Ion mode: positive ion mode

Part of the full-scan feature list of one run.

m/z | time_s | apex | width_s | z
534.516 | 1029 | 3.6e1 | 14 | -
514.552 | 1029 | 1.5e1 | 6 | -
550.545 | 1030 | 5.3e1 | 6 | -
688.670 | 1030 | 4.2e1 | 5 | -
487.371 | 1030 | 3.0e1 | 4 | -
684.213 | 1030 | 2.9e1 | 5 | 1
111.027 | 1030 | 1.4e1 | 2 | -
502.440 | 1030 | 9.1e0 | 5 | -
609.622 | 1030 | 4.9e1 | 12 | -
546.508 | 1030 | 3.5e1 | 5 | -
651.664 | 1030 | 3.3e1 | 6 | -
522.508 | 1030 | 3.2e1 | 5 | -
512.532 | 1030 | 3.0e1 | 10 | -
539.539 | 1030 | 2.7e1 | 4 | -
732.718 | 1030 | 2.4e1 | 4 | -
528.557 | 1030 | 1.7e1 | 6 | -
726.680 | 1030 | 1.7e1 | 4 | -
733.707 | 1030 | 1.4e1 | 5 | -
590.578 | 1031 | 5.6e1 | 8 | -
664.672 | 1031 | 5.1e1 | 7 | 1
226.965 | 1031 | 2.4e1 | 4 | -
698.692 | 1031 | 1.5e1 | 5 | -
695.610 | 1031 | 1.4e1 | 3 | -
595.607 | 1031 | 4.5e1 | 6 | -
567.583 | 1031 | 4.0e1 | 10 | -
631.606 | 1031 | 3.8e1 | 10 | -
670.616 | 1031 | 3.4e1 | 4 | -
421.339 | 1031 | 2.5e1 | 2 | -
708.757 | 1031 | 2.3e1 | 6 | -
236.984 | 1031 | 1.7e1 | 4 | -
105.960 | 1031 | 1.3e1 | 9 | -
467.409 | 1031 | 9.1e0 | 4 | -
182.200 | 1032 | 4.5e1 | 13 | -
630.608 | 1032 | 4.4e1 | 7 | -
583.611 | 1032 | 2.5e1 | 3 | -
545.491 | 1032 | 1.9e1 | 8 | -
772.759 | 1032 | 1.5e1 | 5 | -
552.560 | 1032 | 5.7e1 | 17 | -
662.658 | 1032 | 4.8e1 | 6 | -
602.571 | 1032 | 4.4e1 | 5 | -
633.627 | 1032 | 4.3e1 | 4 | -
551.536 | 1032 | 3.6e1 | 19 | -
686.658 | 1032 | 3.3e1 | 13 | -
535.505 | 1032 | 2.6e1 | 6 | -
533.494 | 1032 | 2.4e1 | 9 | -
507.478 | 1032 | 1.7e1 | 2 | -
542.581 | 1032 | 1.6e1 | 4 | -
747.722 | 1032 | 1.4e1 | 5 | -
794.757 | 1032 | 1.0e1 | 6 | -
576.560 | 1033 | 5.8e1 | 5 | -
660.651 | 1033 | 4.7e1 | 9 | -
554.564 | 1033 | 4.7e1 | 5 | -
574.553 | 1033 | 3.2e1 | 5 | -
600.557 | 1033 | 3.2e1 | 13 | -
629.579 | 1033 | 3.0e1 | 9 | -
561.528 | 1033 | 2.6e1 | 5 | -
616.594 | 1033 | 5.7e1 | 4 | -
582.604 | 1033 | 5.7e1 | 7 | -
562.539 | 1033 | 5.2e1 | 8 | -
595.595 | 1033 | 4.8e1 | 4 | -
678.680 | 1033 | 4.5e1 | 4 | -
540.551 | 1033 | 3.7e1 | 8 | -
487.381 | 1033 | 3.2e1 | 4 | -
532.491 | 1033 | 2.6e1 | 7 | -
571.488 | 1033 | 2.6e1 | 9 | -
585.500 | 1033 | 1.9e1 | 5 | -
559.495 | 1033 | 1.8e1 | 7 | -
215.135 | 1033 | 1.6e1 | 4 | -
102.098 | 1033 | 1.6e1 | 5 | -
464.427 | 1033 | 9.3e0 | 4 | -
146.987 | 1034 | 4.3e1 | 4 | -
548.524 | 1034 | 3.7e1 | 9 | -
443.348 | 1034 | 3.5e1 | 8 | -
601.545 | 1034 | 3.0e1 | 5 | -
635.632 | 1035 | 5.7e1 | 18 | -
607.612 | 1035 | 5.3e1 | 4 | -
624.649 | 1035 | 5.3e1 | 10 | -
526.540 | 1035 | 4.3e1 | 10 | -
265.978 | 1035 | 3.3e1 | 3 | -
716.697 | 1035 | 3.1e1 | 11 | -
651.677 | 1035 | 3.1e1 | 4 | -
419.327 | 1035 | 2.4e1 | 4 | -
699.628 | 1035 | 2.1e1 | 5 | -
500.515 | 1035 | 1.6e1 | 4 | -
593.587 | 1035 | 4.8e1 | 23 | -
637.648 | 1035 | 4.1e1 | 14 | -
661.648 | 1035 | 4.0e1 | 7 | -
675.647 | 1035 | 3.2e1 | 3 | -
413.280 | 1035 | 3.1e1 | 7 | -
129.993 | 1035 | 2.3e1 | 10 | -
546.516 | 1035 | 2.3e1 | 3 | -
527.435 | 1035 | 1.3e1 | 6 | -
647.633 | 1036 | 4.7e1 | 6 | -
588.565 | 1036 | 4.4e1 | 10 | -
619.591 | 1036 | 3.7e1 | 4 | -
587.540 | 1036 | 3.0e1 | 5 | -
629.595 | 1036 | 2.6e1 | 5 | -
217.116 | 1036 | 2.5e1 | 4 | -
519.476 | 1036 | 2.4e1 | 4 | -
250.190 | 1036 | 1.6e1 | 5 | -
495.486 | 1036 | 1.4e1 | 3 | -
591.573 | 1036 | 4.5e1 | 17 | -
560.533 | 1036 | 3.1e1 | 9 | -
520.496 | 1036 | 2.1e1 | 14 | -
229.143 | 1036 | 1.2e1 | 7 | -
538.553 | 1037 | 4.7e1 | 6 | -
506.472 | 1037 | 2.3e1 | 5 | -
751.543 | 1037 | 1.7e1 | 4 | -
746.755 | 1037 | 1.5e1 | 4 | -
504.461 | 1037 | 1.4e1 | 6 | -
648.653 | 1037 | 5.7e1 | 5 | 1
618.592 | 1037 | 5.5e1 | 4 | -
672.645 | 1037 | 4.5e1 | 4 | -
649.643 | 1037 | 3.7e1 | 7 | -
567.569 | 1037 | 3.5e1 | 14 | -
586.558 | 1037 | 2.8e1 | 5 | -
498.516 | 1037 | 2.7e1 | 4 | -
265.971 | 1037 | 2.6e1 | 5 | -
626.681 | 1037 | 2.0e1 | 3 | -
505.455 | 1037 | 1.4e1 | 3 | -
136.026 | 1037 | 1.1e1 | 3 | -
273.181 | 1038 | 4.5e1 | 11 | -
399.321 | 1038 | 4.1e1 | 7 | -
555.481 | 1038 | 1.5e1 | 7 | -
749.743 | 1038 | 1.1e1 | 6 | -
566.579 | 1038 | 5.7e1 | 5 | -
607.598 | 1038 | 5.0e1 | 4 | -
536.525 | 1038 | 4.5e1 | 12 | -
638.637 | 1038 | 4.3e1 | 3 | -
565.562 | 1038 | 3.5e1 | 4 | -
561.517 | 1038 | 3.3e1 | 10 | -
684.649 | 1038 | 3.0e1 | 4 | -
512.528 | 1038 | 2.3e1 | 4 | -
543.470 | 1038 | 2.0e1 | 3 | -
111.023 | 1038 | 9.1e0 | 2 | -
609.618 | 1039 | 5.2e1 | 14 | -
554.580 | 1039 | 4.7e1 | 4 | -
656.609 | 1039 | 3.3e1 | 4 | -
714.698 | 1039 | 3.1e1 | 3 | -
339.355 | 1039 | 2.8e1 | 4 | -
524.529 | 1039 | 3.3e1 | 8 | -
532.495 | 1039 | 2.8e1 | 5 | -
523.509 | 1039 | 2.3e1 | 4 | -
494.484 | 1039 | 1.7e1 | 7 | -
719.723 | 1039 | 1.7e1 | 5 | -
492.454 | 1039 | 1.5e1 | 6 | -
590.576 | 1040 | 5.6e1 | 21 | -
602.567 | 1040 | 3.9e1 | 3 | -
581.581 | 1040 | 3.9e1 | 12 | -
710.694 | 1040 | 3.2e1 | 9 | -
659.628 | 1040 | 2.7e1 | 4 | -
655.597 | 1040 | 2.6e1 | 3 | -
612.649 | 1040 | 2.2e1 | 5 | -
650.656 | 1040 | 5.8e1 | 8 | -
614.539 | 1040 | 5.0e1 | 4 | -
146.987 | 1040 | 4.3e1 | 4 | -
573.519 | 1040 | 3.4e1 | 6 | -
522.521 | 1040 | 2.7e1 | 6 | -
682.664 | 1041 | 3.5e1 | 5 | -
718.712 | 1041 | 3.4e1 | 5 | -
421.363 | 1041 | 1.4e1 | 6 | -
635.641 | 1041 | 4.9e1 | 4 | -
265.976 | 1041 | 3.1e1 | 11 | -
492.468 | 1041 | 1.5e1 | 4 | -
149.937 | 1041 | 1.2e1 | 5 | -
562.547 | 1042 | 5.2e1 | 13 | -
621.623 | 1042 | 4.7e1 | 4 | -
540.558 | 1042 | 4.6e1 | 10 | -
574.544 | 1042 | 4.3e1 | 21 | -
524.522 | 1042 | 4.0e1 | 12 | -
641.586 | 1042 | 2.8e1 | 5 | -
736.705 | 1042 | 2.8e1 | 4 | -
520.490 | 1042 | 2.6e1 | 4 | -
667.686 | 1042 | 2.2e1 | 5 | -
102.094 | 1042 | 2.1e1 | 7 | -
505.466 | 1042 | 1.4e1 | 7 | -
468.451 | 1042 | 1.0e1 | 5 | -
753.744 | 1042 | 8.1e0 | 6 | -
540.546 | 1042 | 4.7e1 | 5 | -
678.691 | 1042 | 4.3e1 | 9 | -
690.698 | 1042 | 4.1e1 | 7 | -
583.606 | 1042 | 2.8e1 | 5 | -
726.677 | 1042 | 1.7e1 | 5 | -
604.582 | 1043 | 5.7e1 | 9 | -
688.675 | 1043 | 4.4e1 | 12 | -
551.543 | 1043 | 3.2e1 | 6 | -
560.520 | 1043 | 3.1e1 | 7 | -
680.700 | 1043 | 3.0e1 | 6 | -
651.669 | 1043 | 3.0e1 | 4 | -
671.627 | 1043 | 2.9e1 | 7 | -
720.731 | 1043 | 2.3e1 | 5 | -
498.508 | 1043 | 2.1e1 | 6 | -
538.544 | 1043 | 4.8e1 | 5 | -
732.753 | 1043 | 2.6e1 | 4 | -
487.372 | 1043 | 2.5e1 | 4 | -
737.681 | 1043 | 1.4e1 | 9 | -
124.093 | 1043 | 1.3e1 | 9 | -
754.718 | 1043 | 1.2e1 | 5 | -
662.662 | 1044 | 5.7e1 | 11 | -
602.566 | 1044 | 4.8e1 | 4 | -
732.720 | 1044 | 2.3e1 | 7 | -
612.553 | 1044 | 1.9e1 | 5 | -
527.548 | 1044 | 1.6e1 | 6 | -
514.532 | 1044 | 1.6e1 | 5 | -
549.527 | 1044 | 3.9e1 | 10 | -
672.651 | 1044 | 3.6e1 | 8 | -
638.664 | 1044 | 3.6e1 | 5 | -
628.595 | 1044 | 3.0e1 | 10 | -
526.446 | 1044 | 1.7e1 | 4 | -
466.444 | 1044 | 1.4e1 | 5 | -
475.403 | 1044 | 9.1e0 | 6 | -
576.556 | 1045 | 5.5e1 | 10 | -
593.596 | 1045 | 4.6e1 | 3 | -
146.986 | 1045 | 3.0e1 | 6 | -
542.575 | 1045 | 2.9e1 | 4 | -
573.513 | 1046 | 2.8e1 | 4 | -
391.297 | 1046 | 1.6e1 | 11 | -
618.606 | 1046 | 5.4e1 | 5 | -
674.661 | 1046 | 5.0e1 | 6 | -
651.657 | 1046 | 4.5e1 | 4 | -
591.568 | 1046 | 4.4e1 | 6 | -
588.556 | 1046 | 4.4e1 | 5 | -
273.175 | 1046 | 4.3e1 | 8 | -
520.495 | 1046 | 3.1e1 | 13 | -
522.514 | 1046 | 3.1e1 | 4 | -
226.963 | 1046 | 2.9e1 | 5 | -
339.359 | 1046 | 2.6e1 | 7 | -
722.698 | 1046 | 2.5e1 | 3 | -
547.515 | 1046 | 2.4e1 | 5 | -
711.712 | 1046 | 1.9e1 | 4 | -
550.542 | 1047 | 4.8e1 | 12 | -
699.658 | 1047 | 1.8e1 | 5 | -
517.461 | 1047 | 1.7e1 | 4 | -
618.595 | 1047 | 5.5e1 | 8 | -
564.563 | 1047 | 5.0e1 | 3 | -
660.652 | 1047 | 4.7e1 | 5 | -
605.586 | 1047 | 4.6e1 | 8 | -
548.527 | 1047 | 3.8e1 | 4 | -
617.592 | 1047 | 3.7e1 | 8 | -
572.519 | 1047 | 3.0e1 | 5 | -
129.991 | 1047 | 2.4e1 | 7 | -
715.628 | 1047 | 1.3e1 | 3 | -
552.569 | 1048 | 5.1e1 | 5 | -
603.570 | 1048 | 4.9e1 | 16 | -
595.604 | 1048 | 4.9e1 | 10 | -
607.613 | 1048 | 4.1e1 | 4 | -
563.537 | 1048 | 3.6e1 | 6 | -
670.636 | 1048 | 3.2e1 | 15 | -
653.661 | 1048 | 2.5e1 | 3 | -
600.567 | 1048 | 2.3e1 | 3 | -
758.732 | 1048 | 1.6e1 | 6 | -
470.479 | 1048 | 1.2e1 | 4 | -
124.094 | 1048 | 1.2e1 | 5 | -
339.350 | 1048 | 2.2e1 | 5 | -
494.479 | 1048 | 1.8e1 | 6 | -
787.705 | 1048 | 1.0e1 | 4 | -
674.671 | 1049 | 4.6e1 | 3 | -
602.570 | 1049 | 3.8e1 | 8 | -
718.733 | 1049 | 3.3e1 | 6 | -
714.700 | 1049 | 2.3e1 | 3 | -
639.669 | 1049 | 2.1e1 | 5 | -
598.644 | 1049 | 1.9e1 | 5 | -
480.466 | 1049 | 1.4e1 | 5 | -
629.588 | 1049 | 3.4e1 | 2 | -
560.521 | 1049 | 3.1e1 | 7 | -
539.548 | 1049 | 3.0e1 | 10 | -
586.538 | 1049 | 2.7e1 | 3 | -
508.495 | 1049 | 2.4e1 | 12 | -
750.714 | 1049 | 2.4e1 | 4 | -
746.742 | 1049 | 2.1e1 | 5 | -
647.633 | 1050 | 4.6e1 | 14 | -
644.612 | 1050 | 4.5e1 | 8 | -
697.674 | 1050 | 2.6e1 | 5 | -
552.557 | 1050 | 5.5e1 | 10 | -
630.611 | 1050 | 4.3e1 | 10 | -
601.558 | 1050 | 3.2e1 | 11 | -
744.727 | 1050 | 2.7e1 | 5 | -
525.528 | 1050 | 2.7e1 | 5 | -
487.380 | 1050 | 2.4e1 | 6 | -
102.090 | 1050 | 2.0e1 | 2 | -
555.597 | 1050 | 1.8e1 | 3 | -
640.556 | 1050 | 1.6e1 | 6 | -
591.568 | 1051 | 4.8e1 | 5 | -
607.603 | 1051 | 4.7e1 | 7 | -
631.598 | 1051 | 3.6e1 | 5 | -
730.726 | 1051 | 2.6e1 | 5 | -
129.995 | 1051 | 2.3e1 | 4 | -
712.681 | 1051 | 2.2e1 | 3 | -
170.105 | 1051 | 1.7e1 | 5 | -
664.679 | 1051 | 5.2e1 | 3 | -
720.705 | 1051 | 3.5e1 | 3 | -
686.672 | 1051 | 3.5e1 | 8 | -
589.563 | 1051 | 3.0e1 | 2 | -
573.516 | 1051 | 2.2e1 | 4 | -
496.495 | 1051 | 2.1e1 | 8 | -
464.425 | 1051 | 1.1e1 | 5 | -
616.585 | 1052 | 4.8e1 | 22 | -
621.618 | 1052 | 4.8e1 | 9 | -
633.614 | 1052 | 4.0e1 | 7 | -
635.633 | 1052 | 3.9e1 | 2 | -
536.529 | 1052 | 3.7e1 | 4 | -
565.563 | 1052 | 3.7e1 | 10 | -
559.499 | 1052 | 1.6e1 | 4 | -
677.670 | 1052 | 3.2e1 | 10 | -
477.433 | 1052 | 1.1e1 | 4 | -
660.641 | 1053 | 5.3e1 | 2 | -
548.532 | 1053 | 4.2e1 | 4 | -
619.605 | 1053 | 4.0e1 | 6 | -
510.503 | 1053 | 3.5e1 | 5 | -
146.984 | 1053 | 3.5e1 | 2 | -
653.697 | 1053 | 2.6e1 | 6 | -
586.530 | 1053 | 2.4e1 | 4 | -
519.486 | 1053 | 1.3e1 | 7 | -
552.562 | 1053 | 5.7e1 | 6 | -
538.549 | 1053 | 5.2e1 | 11 | -
554.570 | 1053 | 5.1e1 | 12 | -
580.593 | 1053 | 5.0e1 | 5 | -
688.673 | 1053 | 3.9e1 | 7 | -
567.576 | 1053 | 3.8e1 | 7 | -
668.635 | 1053 | 3.6e1 | 3 | -
563.551 | 1053 | 3.3e1 | 3 | -
391.302 | 1053 | 2.1e1 | 3 | -
182.199 | 1054 | 4.7e1 | 7 | -
574.529 | 1054 | 3.8e1 | 5 | -
540.553 | 1054 | 3.3e1 | 6 | -
643.590 | 1054 | 3.0e1 | 7 | -
717.719 | 1054 | 2.1e1 | 6 | -
507.484 | 1054 | 1.8e1 | 4 | -
738.705 | 1054 | 1.6e1 | 4 | -
575.407 | 1054 | 1.0e1 | 5 | -
680.709 | 1054 | 4.0e1 | 4 | -
617.591 | 1054 | 3.8e1 | 5 | -
723.724 | 1054 | 2.1e1 | 6 | -
693.677 | 1055 | 3.5e1 | 8 | -
672.654 | 1055 | 3.4e1 | 3 | -
551.539 | 1055 | 2.7e1 | 6 | -
560.513 | 1055 | 2.5e1 | 6 | -
544.500 | 1055 | 2.2e1 | 6 | -
492.461 | 1055 | 1.3e1 | 4 | -
579.571 | 1055 | 3.9e1 | 7 | -
598.633 | 1055 | 2.2e1 | 3 | -
259.160 | 1055 | 1.5e1 | 4 | -
143.158 | 1055 | 1.1e1 | 3 | -
105.960 | 1056 | 5.4e1 | 8 | -
630.593 | 1056 | 3.7e1 | 5 | -
669.752 | 1056 | 1.4e1 | 4 | -
618.592 | 1056 | 5.5e1 | 5 | -
526.538 | 1056 | 3.9e1 | 7 | -
670.635 | 1056 | 3.1e1 | 7 | -
522.508 | 1056 | 2.8e1 | 3 | -
573.524 | 1056 | 1.8e1 | 3 | -
603.564 | 1057 | 3.6e1 | 7 | -
575.535 | 1057 | 2.7e1 | 5 | -
728.722 | 1057 | 2.4e1 | 6 | -
521.491 | 1057 | 2.2e1 | 7 | -
215.132 | 1057 | 2.0e1 | 5 | -
141.145 | 1057 | 2.0e1 | 4 | -
564.561 | 1058 | 5.0e1 | 5 | -
589.559 | 1058 | 3.7e1 | 5 | -
772.746 | 1058 | 2.2e1 | 3 | -
641.573 | 1058 | 2.0e1 | 5 | -
482.460 | 1058 | 1.7e1 | 4 | -
569.480 | 1058 | 1.2e1 | 6 | -
632.613 | 1058 | 5.7e1 | 5 | -
590.567 | 1058 | 5.4e1 | 3 | -
469.935 | 1058 | 3.6e1 | 8 | -
704.705 | 1058 | 3.6e1 | 11 | -
717.683 | 1058 | 2.1e1 | 3 | -
598.837 | 1058 | 1.5e1 | 4 | -
628.591 | 1059 | 3.1e1 | 5 | -
639.673 | 1059 | 2.3e1 | 4 | -
806.744 | 1059 | 1.3e1 | 4 | -
566.900 | 1059 | 5.7e1 | 8 | -
630.603 | 1059 | 5.7e1 | 14 | -
734.791 | 1059 | 4.4e1 | 5 | -
631.590 | 1059 | 4.2e1 | 7 | -
574.537 | 1059 | 3.8e1 | 5 | -
679.697 | 1059 | 2.4e1 | 3 | -
741.901 | 1059 | 1.8e1 | 3 | -
102.091 | 1059 | 1.8e1 | 4 | -
1039.715 | 1059 | 8.1e0 | 4 | -
522.521 | 1060 | 3.8e1 | 4 | -
724.704 | 1060 | 2.8e1 | 4 | -
639.546 | 1060 | 1.7e1 | 4 | -
902.711 | 1060 | 1.2e1 | 4 | -
708.702 | 1060 | 4.3e1 | 8 | -
696.668 | 1060 | 3.1e1 | 3 | -
549.521 | 1060 | 2.9e1 | 4 | -
506.478 | 1060 | 2.8e1 | 4 | -
145.987 | 1060 | 1.5e1 | 4 | -
638.656 | 1061 | 5.6e1 | 12 | -
538.538 | 1061 | 4.1e1 | 10 | -
588.569 | 1061 | 3.7e1 | 6 | -
655.613 | 1061 | 3.5e1 | 5 | -
584.606 | 1061 | 3.3e1 | 10 | -
546.509 | 1061 | 3.2e1 | 6 | -
533.483 | 1061 | 1.7e1 | 6 | -
693.608 | 1061 | 1.6e1 | 3 | -
644.622 | 1061 | 4.6e1 | 4 | -
565.546 | 1061 | 4.1e1 | 4 | -
